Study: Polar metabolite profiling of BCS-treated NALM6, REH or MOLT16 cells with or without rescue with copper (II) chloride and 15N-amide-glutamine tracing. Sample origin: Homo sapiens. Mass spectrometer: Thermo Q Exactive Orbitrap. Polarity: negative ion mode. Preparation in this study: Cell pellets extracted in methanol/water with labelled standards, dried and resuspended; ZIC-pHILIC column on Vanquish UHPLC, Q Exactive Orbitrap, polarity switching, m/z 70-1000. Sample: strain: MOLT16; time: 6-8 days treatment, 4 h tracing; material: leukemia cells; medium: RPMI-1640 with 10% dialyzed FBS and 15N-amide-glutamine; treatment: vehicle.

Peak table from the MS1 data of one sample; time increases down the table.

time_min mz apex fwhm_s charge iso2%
19.07 182.924 3.0e5 26 - -
19.07 294.770 2.9e5 25 - -
19.07 103.414 2.6e5 13 - -
19.07 294.882 2.1e5 10 - -
19.07 655.291 1.4e5 18 - -
19.09 442.866 1.0e6 25 - -
19.09 296.919 6.3e5 25 - -
19.09 294.921 5.8e5 25 - -
19.09 257.982 5.5e5 4 - -
19.09 335.398 2.3e5 10 - -
19.10 230.937 2.3e6 29 - -
19.10 480.854 1.1e6 24 - -
19.10 789.405 1.1e6 45 - -
19.10 228.944 9.7e5 17 - -
19.10 719.765 9.3e5 20 - -
19.10 190.956 8.3e5 30 - -
19.10 683.440 8.2e5 25 - -
19.10 256.928 7.9e5 25 - -
19.10 134.975 7.2e5 30 - -
19.10 895.369 7.0e5 44 - -
19.10 352.863 6.7e5 23 - -
19.10 580.313 6.5e5 17 2 -
19.10 825.061 5.0e5 23 - -
19.10 772.747 4.4e5 25 - -
19.10 188.932 4.3e5 10 - -
19.10 243.980 4.3e5 19 - -
19.10 294.890 4.1e5 19 - -
19.10 790.073 3.7e5 9 - -
19.10 732.761 3.4e5 9 - -
19.10 458.828 3.3e5 16 - -
19.10 420.865 3.2e5 19 - -
19.10 400.660 2.9e5 4 - -
19.10 248.896 2.5e5 31 - -
19.10 246.943 2.5e5 13 - -
19.10 306.922 2.3e5 44 - -
19.10 498.820 1.9e5 22 - -
19.10 387.879 1.8e5 16 - -
19.10 394.852 1.8e5 23 - -
19.10 73.728 1.7e5 25 - -
19.10 310.955 1.7e5 13 - -
19.10 440.616 1.4e5 14 - -
19.12 654.789 8.1e5 16 - -
19.12 362.892 6.2e5 21 - -
19.12 229.026 5.0e5 4 - -
19.12 648.119 2.8e5 9 - -
19.12 295.040 2.7e5 4 - -
19.12 401.085 2.3e5 6 - -
19.12 661.450 2.3e5 12 - -
19.12 667.285 1.6e5 6 - -
19.12 336.901 1.9e6 25 - -
19.12 203.988 1.9e6 33 - -
19.12 189.944 1.6e6 30 - -
19.12 983.673 1.0e6 30 - -
19.12 931.695 8.8e5 19 1 -
19.12 123.972 6.8e5 33 - -
19.12 334.914 6.4e5 19 - -
19.12 707.770 4.1e5 7 - -
19.12 402.884 4.0e5 19 - -
19.12 845.224 3.8e5 20 2 -
19.12 468.856 3.6e5 18 - -
19.12 454.353 3.1e5 10 2 -
19.12 225.970 2.9e5 6 - -
19.12 372.894 2.9e5 39 - -
19.12 123.005 2.7e5 7 - -
19.12 335.062 2.7e5 7 - -
19.12 188.957 2.6e5 9 - -
19.12 334.870 2.4e5 9 - -
19.12 76.200 2.2e5 16 - -
19.12 189.009 2.1e5 7 - -
19.12 83.726 2.0e5 28 - -
19.12 222.928 2.0e5 8 - -
19.12 120.974 1.9e5 9 - -
19.12 403.877 1.9e5 13 - -
19.12 268.940 1.9e5 20 - -
19.12 386.881 1.8e5 6 - -
19.12 354.893 1.7e5 7 - -
19.12 85.752 1.7e5 6 - -
19.12 233.155 1.6e5 6 - -
19.12 417.862 1.5e5 20 - -
19.12 540.822 1.5e5 19 - -
19.14 633.296 9.5e5 20 2 -
19.14 343.897 4.6e5 21 - -
19.14 408.884 2.4e5 14 - -
19.15 309.952 2.2e6 27 - -
19.15 652.790 2.2e6 22 - -
19.15 272.922 2.1e6 6 - -
19.15 897.705 2.0e6 23 - -
19.15 613.801 1.9e6 21 - -
19.15 484.851 1.2e6 23 - -
19.15 838.057 1.1e6 20 - -
19.15 802.738 1.1e6 33 1 -
19.15 758.755 1.1e6 22 - -
19.15 970.683 9.5e5 22 - -
19.15 270.929 6.7e5 26 - -
19.15 825.228 5.8e5 22 - -
19.15 375.923 5.5e5 22 - -
19.15 122.965 4.7e5 7 - -
19.15 82.973 3.9e5 26 - -
19.15 122.974 3.8e5 10 - -
19.15 481.888 3.1e5 16 - -
19.15 73.978 3.0e5 9 - -
19.15 866.718 2.7e5 22 - -
19.15 244.964 2.6e5 15 - -
19.15 401.076 2.4e5 4 - -
19.15 335.056 2.3e5 6 - -
19.15 100.219 2.1e5 26 - -
19.15 697.106 1.9e5 6 - -
19.17 560.818 5.2e5 20 - -
19.17 334.880 4.3e5 23 - -
19.17 673.796 1.7e5 20 - -
19.17 349.390 1.5e5 10 - -
19.17 441.865 2.0e6 25 - -
19.17 877.708 1.9e6 22 - -
19.17 82.975 1.7e6 30 - -
19.17 416.900 1.3e6 23 - -
19.17 719.263 1.1e6 19 - -
19.17 864.718 1.1e6 20 - -
19.17 613.299 9.6e5 21 - -
19.17 482.872 9.1e5 20 - -
19.17 190.945 8.8e5 30 - -
19.17 171.962 8.1e5 32 - -
19.17 739.260 8.1e5 22 2 -
19.17 156.956 7.7e5 23 - -
19.17 162.956 7.6e5 9 - -
19.17 772.246 7.2e5 25 - -
19.17 792.242 7.0e5 22 2 -
19.17 400.841 7.0e5 25 - -
19.17 91.640 6.0e5 22 - -
19.17 162.906 6.0e5 14 - -
19.17 400.847 4.5e5 23 - -
19.17 898.206 4.4e5 22 2 -
19.17 400.904 3.3e5 20 - -
19.17 334.924 3.1e5 25 - -
19.17 527.331 3.0e5 12 - -
19.17 440.830 3.0e5 23 - -
19.17 400.656 2.9e5 10 - -
19.17 101.990 2.9e5 10 - -
19.17 102.991 2.7e5 6 - -
19.17 620.813 2.7e5 14 - -
19.17 156.014 2.7e5 531 - -
19.17 334.735 2.6e5 28 - -
19.17 70.313 2.6e5 10 - -
19.17 440.893 2.5e5 23 - -
19.17 590.816 2.4e5 7 - -
19.17 356.905 2.3e5 14 - -
19.17 271.946 1.6e5 12 - -
19.19 402.873 2.2e6 23 - -
19.19 526.829 1.8e6 18 - -
19.19 296.908 1.4e6 26 - -
19.19 162.955 1.2e6 22 - -
19.19 754.083 1.1e6 25 - -
19.19 666.282 9.6e5 22 1 -
19.19 873.378 7.7e5 30 - -
19.19 614.802 7.5e5 23 - -
19.19 334.876 7.4e5 26 - -
19.19 686.778 7.3e5 16 - -
19.19 508.836 7.1e5 22 - -
19.19 162.971 5.4e5 13 - -
19.19 931.192 5.2e5 12 - -
19.19 966.011 4.3e5 36 - -
19.19 692.783 3.5e5 17 - -
19.19 653.796 3.3e5 22 - -
19.19 754.418 3.3e5 25 - -
19.19 895.704 3.1e5 19 - -
19.19 369.387 2.9e5 4 - -
19.19 567.832 2.3e5 6 - -
19.19 719.097 2.0e5 10 - -
19.19 438.866 2.0e5 10 - -
19.19 270.962 1.9e5 20 - -
19.19 367.859 1.7e5 10 - -
19.22 164.966 1.5e6 32 - -
19.22 286.891 7.9e5 25 - -
19.22 378.887 2.8e5 22 - -
19.22 268.910 2.8e5 20 - -
19.22 70.313 2.1e5 6 - -
19.22 601.807 1.9e5 6 - -
19.22 409.867 1.7e5 6 - -
19.24 124.003 4.2e5 6 - -
19.24 163.018 4.1e5 9 - -
19.24 168.963 2.7e5 23 - -
19.24 825.395 2.4e5 6 - -
19.24 189.011 1.9e5 7 - -
19.24 128.001 1.5e5 6 - -
19.27 124.973 5.3e5 36 - -
19.27 334.870 2.2e5 10 - -
19.27 951.689 1.8e5 16 - -
19.27 418.866 1.5e5 7 - -
19.29 228.944 8.1e5 12 - -
19.29 767.748 2.6e5 6 - -
19.29 228.951 2.4e5 10 - -
19.29 294.882 2.1e5 10 - -
19.29 188.872 2.1e5 10 - -
19.29 98.025 1.6e5 10 - -
19.31 122.964 3.4e5 7 - -
19.31 860.382 2.4e5 23 - -
19.31 120.974 1.8e5 9 - -
19.31 222.916 1.5e5 7 - -
19.34 162.955 7.8e5 9 - -
19.34 163.015 3.7e5 6 - -
19.34 789.740 2.9e5 9 3 -
